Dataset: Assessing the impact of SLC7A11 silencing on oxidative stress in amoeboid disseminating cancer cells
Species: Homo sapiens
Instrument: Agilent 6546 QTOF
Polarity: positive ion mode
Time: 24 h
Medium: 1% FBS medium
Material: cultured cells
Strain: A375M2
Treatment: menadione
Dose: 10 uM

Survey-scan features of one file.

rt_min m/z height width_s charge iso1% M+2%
8.41 499.081 5.3e3 6 - - -
8.41 807.042 5.2e3 4 - - -
8.41 493.064 5.1e3 7 - - -
8.42 123.116 2.4e4 18 - - -
8.42 768.531 1.8e4 5 1 56 -
8.42 397.303 1.3e4 5 1 32 -
8.42 469.360 1.2e4 5 - - -
8.42 727.803 8.3e3 7 - - -
8.42 728.087 5.1e3 6 - - -
8.44 428.826 2.1e4 20 - - -
8.44 295.137 2.0e4 7 1 18 32
8.44 235.117 1.4e4 9 - - -
8.44 214.926 1.4e4 8 - - -
8.44 727.658 9.4e3 6 - - -
8.44 366.245 8.3e3 5 - - -
8.44 407.283 8.1e3 7 - - -
8.44 327.153 7.7e3 7 - - -
8.44 200.928 7.7e3 20 - - -
8.44 848.596 7.1e3 7 3 128 -
8.44 286.173 6.1e3 6 - - -
8.44 372.869 6.1e3 49 - - -
8.44 328.268 5.6e3 8 - - -
8.44 158.968 5.4e3 5 - - -
8.44 1052.724 5.4e3 11 - - -
8.44 229.153 5.3e3 8 - - -
8.46 298.094 2.9e4 5 - - -
8.46 198.939 1.9e4 21 1 20 -
8.46 1051.706 1.3e4 13 1 67 32
8.46 119.034 1.1e4 5 - - -
8.46 140.949 1.1e4 21 - - -
8.46 181.096 1.0e4 22 - - -
8.46 209.126 8.7e3 14 - - -
8.46 136.930 8.4e3 20 - - -
8.46 321.149 7.4e3 9 - - -
8.46 118.927 7.1e3 19 - - -
8.46 848.603 6.8e3 7 3 133 -
8.46 352.266 5.1e3 5 - - -
8.46 100.111 5.1e3 10 - - -
8.47 376.891 7.6e3 20 - - -
8.47 453.279 7.2e3 5 - - -
